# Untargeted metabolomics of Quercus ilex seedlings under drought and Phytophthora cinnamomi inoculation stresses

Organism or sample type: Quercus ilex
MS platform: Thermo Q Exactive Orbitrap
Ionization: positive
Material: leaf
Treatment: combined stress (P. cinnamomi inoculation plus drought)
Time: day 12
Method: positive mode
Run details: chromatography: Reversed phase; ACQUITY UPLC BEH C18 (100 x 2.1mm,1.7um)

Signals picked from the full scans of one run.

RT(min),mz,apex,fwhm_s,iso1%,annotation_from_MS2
0.12,163.9764,2.8e7,10,-,
0.26,98.9841,3.7e7,3,-,
0.36,163.9764,2.8e7,3,-,
0.39,149.0024,1.3e7,3,-,
0.39,148.9752,1.2e7,3,-,
0.39,125.0387,1.2e7,4,-,
0.39,111.0231,9.7e6,4,-,
0.40,119.0188,1.5e9,2,3,
0.40,123.0136,7.7e7,2,16,
0.41,133.0344,9.9e8,4,3,
0.41,105.0032,8.2e8,3,1,
0.41,86.9926,3.8e8,3,1,
0.41,128.0191,3.6e8,3,4,
0.41,142.0348,2.6e8,4,4,
0.41,232.9992,2.6e8,3,23,
0.41,120.0196,2.6e8,3,1,
0.41,147.0137,2.2e8,3,3,
0.41,218.9835,2.1e8,3,23,
0.41,110.0086,2.0e8,3,3,
0.41,137.0294,1.7e8,4,2,
0.41,132.9981,1.7e8,3,2,
0.41,116.9858,1.5e8,3,2,
0.41,102.9701,1.3e8,3,-,
0.41,134.0352,1.2e8,4,8,
0.41,103.0058,1.1e8,3,2,
0.41,106.0039,1.1e8,4,-,
0.41,102.0090,1.1e8,3,6,
0.41,84.9595,1.0e8,3,-,
0.41,151.0450,7.8e7,4,3,
0.41,247.0147,7.1e7,3,23,
0.41,214.9884,7.1e7,3,24,
0.41,200.9728,6.7e7,3,22,
0.41,165.0242,5.9e7,4,12,
0.41,87.9933,5.1e7,3,6,
0.41,120.9806,4.7e7,4,-,
0.41,114.9875,4.6e7,3,14,
0.41,129.0198,4.3e7,3,8,
0.41,216.9504,3.8e7,3,-,
0.41,125.9861,3.2e7,3,-,
0.41,143.0355,3.1e7,3,11,
0.41,130.9650,2.9e7,3,-,
0.41,148.9756,2.8e7,2,-,
0.41,91.0239,2.8e7,3,12,
0.41,148.0144,2.8e7,3,11,
0.41,138.0301,2.4e7,4,10,
0.41,161.0292,2.3e7,4,14,
0.41,111.0093,2.2e7,3,-,
0.41,230.9660,2.2e7,3,11,
0.41,133.9988,2.1e7,3,9,
0.41,146.0296,2.1e7,4,11,
0.41,241.9993,1.8e7,3,24,
0.41,179.0398,1.8e7,4,10,
0.41,162.9911,1.7e7,3,-,
0.41,156.0139,1.7e7,3,14,
0.41,165.0606,1.6e7,4,13,
0.41,102.0114,1.6e7,3,-,
0.41,151.0350,1.4e7,4,17,
0.41,286.9583,1.4e7,3,-,
0.41,182.9620,1.3e7,3,-,
0.41,114.0398,1.2e7,3,-,
0.41,234.9609,1.2e7,3,-,
0.41,100.0242,1.2e7,3,-,
0.41,160.0452,1.1e7,3,-,
0.41,143.9966,1.0e7,4,-,
0.41,152.0457,9.3e6,3,16,
0.41,248.9766,9.2e6,3,-,
0.41,129.0031,8.8e6,3,-,
0.41,268.9475,8.7e6,3,-,
0.42,129.0200,4.1e7,3,8,
0.46,104.1068,1.7e9,2,5,
0.46,219.0264,3.9e8,2,-,
0.46,187.0575,3.3e8,2,-,
0.46,175.1188,2.2e8,3,6,Arginine; C6H14N4O2 [M+H]+
0.46,203.0315,1.3e8,2,-,
0.46,106.0496,2.4e7,3,-,
0.46,249.0451,1.1e7,2,-,
0.46,156.0766,1.1e7,3,-,
0.46,337.1713,8.7e6,3,-,
0.47,203.0524,7.1e8,3,6,
0.47,133.0606,7.0e8,3,4,
0.47,148.0602,3.7e8,2,6,C5H9NO4 [M+H]+
0.47,130.0497,1.4e8,2,5,
0.47,120.0654,1.3e8,3,4,C4H10NO3+
0.47,295.1134,1.1e8,2,10,C10H19N2O8+
0.47,147.0762,1.1e8,3,-,
0.47,90.0548,8.6e7,3,-,
0.47,383.1155,7.0e7,3,-,
0.47,365.1049,6.9e7,2,14,
0.47,381.0788,5.4e7,3,-,
0.47,182.1020,3.7e7,3,7,
0.47,233.0628,3.5e7,2,-,
0.47,270.1179,3.0e7,2,-,
0.47,134.0445,3.0e7,3,-,
0.47,87.0551,2.8e7,3,-,
0.47,102.0548,2.7e7,2,-,
0.47,259.0921,1.2e7,2,-,
0.47,84.0442,1.1e7,2,-,
0.48,129.0544,4.2e8,4,7,C6H9O3+
0.48,138.0548,3.9e8,2,8,C7H8NO2+
0.48,127.0388,2.1e8,3,6,
0.48,145.0493,1.5e8,3,6,
0.48,165.0755,1.1e8,3,7,C6H13O5+
0.48,325.1126,1.1e8,3,-,
0.48,97.0283,8.1e7,3,6,
0.48,282.1180,5.2e7,3,11,
0.48,83.0490,4.9e7,4,6,C5H7O+
0.48,310.1129,4.5e7,2,12,
0.48,198.0970,4.4e7,3,7,
0.48,163.0598,3.9e7,3,-,
0.48,261.0367,3.9e7,3,-,
0.48,263.0523,3.6e7,3,-,
0.48,109.0282,3.5e7,3,5,
0.48,220.0812,3.4e7,3,-,
0.48,180.0863,3.4e7,3,7,
0.48,286.0918,3.3e7,2,-,
0.48,99.0439,3.1e7,4,5,
0.48,327.1281,3.1e7,3,-,
0.48,204.0864,2.7e7,3,8,
0.48,475.1763,2.7e7,2,-,
0.48,252.1074,2.4e7,3,-,
0.48,360.1495,2.1e7,3,13,
0.48,222.0968,2.1e7,3,-,
0.48,234.0968,1.6e7,3,-,
0.48,132.0653,1.6e7,3,-,
0.48,277.1027,1.5e7,3,-,
0.48,176.1027,1.5e7,3,-,
0.48,264.1074,1.4e7,2,-,
0.48,164.0915,1.3e7,3,-,
0.48,192.0863,1.3e7,3,-,
0.48,181.0703,1.2e7,3,-,
0.48,255.0971,1.0e7,2,-,
0.48,268.1023,8.8e6,3,-,
0.49,116.0704,1.1e9,3,5,
0.49,246.0605,7.8e7,2,10,
0.49,160.0966,2.6e7,3,-,
0.49,144.1017,2.4e7,2,-,
0.49,228.0499,2.0e7,2,-,
0.49,70.0649,1.5e7,3,-,
0.49,115.0388,1.4e7,5,-,
0.49,117.0544,1.4e7,6,-,
0.49,146.0809,1.4e7,4,-,
0.49,87.0439,9.7e6,5,-,
0.50,193.0705,7.0e8,3,8,
0.50,170.0809,2.3e8,4,8,pyridoxine; C8H11NO3 [M+H]+
0.50,157.0493,1.6e8,3,7,C7H9O4+
0.50,111.0439,1.5e8,4,3,
0.50,139.0388,1.4e8,3,-,
0.50,147.0650,1.1e8,4,7,C6H11O4+
0.50,130.0861,8.8e7,4,6,C6H12NO2+
0.50,175.0599,4.7e7,3,-,Quinic acid; C7H12O6 [M+H-H2O]+
0.50,101.0595,3.9e7,4,5,C5H9O2+
0.50,291.0472,3.9e7,5,9,
0.50,95.0490,3.6e7,3,-,
0.50,130.0973,3.6e7,3,-,
0.50,121.0282,2.0e7,3,-,
0.50,146.0445,1.8e7,3,-,
0.50,131.0701,1.8e7,3,-,
0.50,152.0703,1.7e7,2,-,
0.50,148.0965,1.6e7,3,-,
0.50,206.1020,1.3e7,3,-,
0.50,278.1231,1.0e7,3,-,
0.50,113.0595,1.0e7,3,-,
0.50,112.0472,9.9e6,4,-,
0.50,253.1026,9.6e6,3,-,
0.50,162.0758,9.2e6,6,-,
0.50,149.0806,8.7e6,3,-,
0.50,183.0683,8.5e6,3,-,
0.51,98.9840,7.4e7,6,-,
0.51,127.0153,4.9e7,3,-,
0.51,319.0785,4.3e7,3,12,
0.51,291.0841,9.5e6,3,-,
0.52,118.0860,1.5e8,4,6,
0.52,280.1388,2.1e7,4,13,C11H22NO7+
0.52,72.0806,1.1e7,4,-,
0.54,215.0524,9.4e7,5,8,
0.54,210.0970,5.2e7,6,7,
0.54,174.0759,3.1e7,6,8,Oxaceprol; C7H11NO4 [M+H]+
0.54,407.1154,1.1e7,4,18,
0.57,157.0105,1.8e7,5,4,
0.59,210.0606,9.8e6,11,-,
0.64,124.0392,9.5e6,6,6,C6H6NO2+
0.68,170.0810,8.1e7,4,9,pyridoxine; C8H11NO3 [M+H]+
0.68,215.0160,2.2e7,11,6,
0.68,129.0181,8.9e6,10,6,C5H5O4+
0.74,130.0497,2.1e8,10,5,
0.74,259.0923,1.5e7,9,10,C10H15N2O6+
0.80,217.0682,2.7e7,10,8,
0.82,182.0810,9.0e7,12,10,
0.82,98.9840,2.9e7,5,-,
0.82,165.0545,1.3e7,12,10,
0.82,136.0756,1.1e7,12,-,C8H10NO+
0.87,231.0837,1.1e7,11,8,
0.90,129.0545,1.7e7,11,7,C6H9O3+
1.05,132.1018,7.6e7,8,6,
1.09,179.0701,8.5e6,12,11,C10H11O3+
1.18,345.0815,1.0e8,16,16,C14H17O10+
1.18,153.0180,1.6e7,16,8,
1.18,367.0633,1.5e7,16,16,
1.18,188.0916,1.1e7,11,9,C8H14NO4+
1.33,98.9840,3.2e7,19,-,
1.50,98.9840,3.1e7,11,-,
1.66,163.9764,1.8e7,67,-,
1.72,98.9841,3.2e7,7,-,
1.87,166.0861,7.0e7,8,10,Phenylalanine; C9H11NO2 [M+H]+
1.87,120.0807,2.2e7,5,9,
1.87,163.9765,2.1e7,24,-,
1.91,307.0812,2.3e7,16,17,C15H15O7+
2.00,98.9841,3.0e7,3,-,
2.03,98.9840,3.2e7,6,-,
2.11,98.9840,3.2e7,8,-,
2.22,98.9841,2.9e7,3,-,
2.24,142.0862,1.7e7,10,7,C7H12NO2+
2.48,98.9841,3.0e7,3,-,
2.56,158.0810,5.6e7,14,8,
2.56,180.0629,1.2e7,13,8,
2.56,185.0418,1.1e7,7,7,
2.58,163.9764,2.2e7,84,-,
2.69,98.9841,2.5e7,3,-,
2.70,220.1178,9.2e6,7,10,pantothenic acid; C9H17NO5 [M+H]+
2.92,206.0447,1.7e7,7,10,C10H8NO4+
3.10,579.1499,5.1e7,7,32,
3.10,289.0706,1.3e7,7,16,C15H13O6+
3.16,205.0970,2.2e8,5,12,Tryptophan; C11H12N2O2 [M+H]+
3.16,188.0704,1.1e8,5,12,
3.20,98.9841,2.2e7,4,-,
3.27,579.1498,8.1e7,5,32,
3.34,227.1252,1.0e7,4,11,
3.43,98.9840,2.1e7,11,-,
3.46,114.0913,6.3e7,4,6,C6H12NO+
3.47,302.1232,9.7e6,6,14,C13H20NO7+
3.49,139.0386,1.2e7,3,-,
3.53,291.0860,1.4e9,4,16,C15H15O6+
3.53,334.1282,4.3e7,4,19,
3.53,289.0706,4.1e7,5,17,C15H13O6+
3.53,311.0522,2.3e7,5,17,C15H12NaO6+
3.53,313.0678,2.0e7,4,17,
3.53,306.0968,2.0e7,5,17,C15H16NO6+
3.53,213.1119,1.5e7,4,11,C11H17O4+
3.54,206.0446,1.3e7,4,10,xanthurenic acid; C10H7NO4 [M+H]+
3.54,339.1071,1.1e7,4,16,
3.55,147.0438,2.0e7,4,10,C9H7O2+
3.57,465.1573,8.6e6,3,17,
3.62,98.9840,2.0e7,9,-,
3.70,167.0701,1.1e7,4,10,
3.74,130.1589,3.1e7,3,9,
3.79,221.0783,1.1e7,4,11,
3.81,190.0496,7.0e7,3,10,Kynurenic acid; C10H7NO3 [M+H]+
3.81,98.9840,2.1e7,27,-,
3.81,209.1535,1.3e7,5,13,C13H21O2+
3.83,507.1105,9.2e6,3,23,
3.86,205.1222,2.5e7,3,13,C13H17O2+
3.86,223.1327,9.4e6,3,13,C13H19O3+
3.86,263.1252,9.2e6,3,14,
3.99,265.1432,2.4e7,4,15,
3.99,467.1885,1.1e7,4,26,C21H32NaO10+
4.00,199.0576,2.1e7,3,7,
4.04,360.1439,1.2e7,3,20,C19H22NO6+
4.06,281.0995,1.2e7,3,13,C12H18NaO6+
4.08,156.1018,1.1e7,3,8,C8H14NO2+
4.14,386.1595,1.0e8,4,23,C21H24NO6+
4.14,360.1438,9.4e6,3,21,C19H22NO6+
4.15,302.1232,1.3e7,4,14,C13H20NO7+
4.17,403.1572,2.4e7,3,15,
4.17,185.0780,1.1e7,4,7,
4.17,324.1051,1.1e7,3,13,
4.18,197.0808,1.5e7,3,11,
4.22,579.1492,1.5e7,3,32,
4.25,98.9840,1.8e7,10,-,
4.25,227.1251,1.2e7,3,10,
4.26,509.1840,4.2e7,3,21,
4.31,291.0860,1.0e7,4,17,C15H15O6+
4.33,375.1259,5.5e7,3,15,C14H24NaO10+
4.33,370.1705,1.5e7,3,-,C14H28NO10+
4.37,479.1733,6.3e7,3,20,C18H32NaO13+
4.37,403.1570,9.3e6,4,19,
4.40,449.1625,9.7e6,4,18,
4.40,123.0439,8.9e6,4,-,
4.43,98.9840,1.7e7,13,-,
4.44,227.0912,1.5e7,3,13,
4.50,227.1251,9.4e6,3,-,
4.51,346.1495,2.3e7,4,16,C15H24NO8+
4.53,351.1048,3.4e7,4,16,C15H20NaO8+
4.54,219.1014,1.4e7,4,13,C13H15O3+
4.55,375.1259,2.3e7,3,16,
4.55,249.1119,1.9e7,3,15,C14H17O4+
4.57,493.1889,4.1e7,4,20,
4.61,153.1272,1.4e7,3,11,
4.61,211.1303,1.3e7,3,11,
4.62,227.1252,2.0e7,3,10,
4.62,219.1014,1.6e7,3,14,
4.64,98.9840,1.8e7,28,-,
4.65,279.1201,1.1e8,3,14,
4.65,257.1381,5.3e7,3,14,C13H21O5+
4.67,151.1116,8.6e6,4,10,
4.68,209.1147,2.1e7,4,11,
4.71,225.1095,1.9e7,4,11,C10H18NaO4+
4.72,185.1170,1.6e7,4,11,
4.73,209.1534,2.3e7,3,13,C13H21O2+
4.73,471.1829,1.1e7,4,20,
4.75,189.1271,1.4e8,3,14,
4.75,409.1830,5.9e7,4,20,
4.75,207.1378,5.7e7,4,14,C13H19O2+
4.75,225.1483,3.0e7,3,14,C13H21O3+
4.75,463.1780,2.1e7,3,19,C18H32NaO12+
4.75,153.1272,1.0e7,3,10,
4.75,221.1533,8.5e6,3,14,C14H21O2+
4.81,493.1888,7.1e7,3,21,
4.81,197.0807,2.2e7,3,11,
4.81,395.0945,2.1e7,3,17,6-(3-benzoyloxy-2-hydroxypropoxy)-3;4;5-trihydroxyoxane-2-carboxylic acid; C16H20O10 [M+Na]+
4.81,179.0700,1.3e7,3,10,C10H11O3+
4.81,105.0333,1.3e7,3,7,
4.81,390.1390,9.9e6,3,17,C16H24NO10+
4.84,209.1146,4.6e7,3,10,
4.84,116.9858,1.9e7,77,-,
4.84,151.1115,1.2e7,4,11,
4.88,185.0806,3.1e7,3,10,C9H13O4+
4.88,249.1094,9.0e6,4,12,
4.88,463.1779,8.6e6,4,18,C18H32NaO12+
4.88,227.1275,8.5e6,4,14,C12H19O4+
4.92,211.1302,2.4e7,3,11,
4.92,135.1166,9.5e6,3,10,
4.92,207.1378,9.1e6,4,13,C13H19O2+
4.94,223.0939,2.1e7,3,10,
4.96,213.1119,3.7e7,3,12,
4.96,235.0939,2.3e7,3,11,
4.96,307.1149,1.2e7,3,16,C14H20NaO6+
4.99,215.1752,3.8e7,3,11,C11H23N2O2+
4.99,237.1571,2.7e7,3,11,
5.01,209.1146,9.5e7,4,11,
5.01,151.1115,3.2e7,4,11,
5.01,169.1221,2.3e7,4,11,C10H17O2+
5.01,133.1010,1.9e7,4,11,C10H13+
5.01,433.1311,1.7e7,3,18,C16H26NaO12+
5.01,123.1166,1.5e7,4,10,C9H15+
5.01,227.1250,8.8e6,3,10,
5.01,109.1010,8.7e6,8,8,
5.02,419.1519,2.0e7,3,19,
5.02,210.1099,1.0e7,3,-,
5.02,197.1171,9.0e6,4,12,Loliolide; C11H16O3 [M+H]+
5.03,116.9857,2.0e7,11,2,
5.05,172.1329,1.7e7,6,10,C9H18NO2+
5.05,226.1410,9.9e6,5,11,
5.05,194.1149,9.6e6,5,10,
5.07,249.1118,4.0e7,4,15,C14H17O4+
5.07,211.1302,2.0e7,3,11,
5.09,309.1306,6.8e7,4,15,C14H22NaO6+
5.09,287.1486,2.2e7,4,15,
5.09,95.0853,1.5e7,2,14,C7H11+
5.10,449.2892,6.1e7,4,29,C26H41O6+
5.10,270.2060,1.5e7,4,17,
5.10,471.2711,1.2e7,4,27,
5.11,207.1377,1.2e9,4,14,C13H19O2+
5.11,247.1302,4.7e8,4,14,
5.11,149.0959,8.2e7,4,10,
5.11,135.1166,6.8e7,4,11,
5.11,161.1323,6.5e7,4,13,C12H17+
5.11,163.1115,6.1e7,4,14,
5.11,189.1271,5.6e7,4,13,
5.11,225.1482,4.2e7,4,14,C13H21O3+
5.11,119.0854,3.4e7,4,10,
5.11,95.0853,2.7e7,3,8,C7H11+
5.11,123.0802,2.7e7,4,8,C8H11O+
5.11,179.1427,2.3e7,4,13,C12H19O+
5.11,107.0489,2.0e7,4,7,
5.11,187.0727,2.0e7,3,10,
5.11,165.1271,2.0e7,4,13,C11H17O+
5.11,113.0595,1.9e7,4,8,
5.11,239.1638,1.2e7,4,16,C14H23O3+
5.11,147.1166,1.2e7,4,12,
5.11,107.0853,8.9e6,4,13,
5.13,213.0731,1.7e8,3,9,
5.13,145.0857,4.2e7,4,7,C7H13O3+
5.13,191.0911,1.3e7,3,-,C8H15O5+
5.13,208.1177,1.3e7,3,-,
5.15,463.1782,8.8e7,4,20,
5.15,219.1013,1.2e7,3,14,
5.15,458.2225,8.4e6,4,21,C18H36NO12+
5.17,409.1100,1.4e7,3,19,C17H22NaO10+
5.20,98.9840,1.5e7,64,-,
5.23,197.1171,2.6e7,4,12,C11H17O3+
5.26,371.1672,1.7e7,3,17,C16H28NaO8+
5.26,617.1130,1.5e7,4,30,
5.27,249.1119,4.1e7,3,15,C14H17O4+
5.27,501.1935,9.7e6,6,25,C21H34NaO12+
5.27,589.2247,9.6e6,3,31,C28H38NaO12+
5.29,209.1145,1.1e7,4,10,
5.33,197.1170,2.0e8,3,11,Loliolide; C11H16O3 [M+H]+
5.33,219.0989,7.3e7,3,11,
5.33,242.1748,2.6e7,4,14,
5.33,415.2084,8.4e6,3,-,C22H32NaO6+
5.35,137.0595,6.0e7,3,9,
5.35,217.0833,5.1e7,3,12,
5.35,177.0907,1.3e7,3,11,C11H13O2+
5.35,212.1279,1.2e7,3,11,C11H18NO3+
5.37,435.0552,1.2e7,4,21,
5.38,475.3251,6.6e7,3,25,
5.38,453.3430,3.4e7,3,26,C24H45N4O4+
5.38,209.1534,2.0e7,3,14,
5.38,249.1118,1.5e7,4,15,C14H17O4+
5.39,169.1220,1.2e7,15,10,C10H17O2+
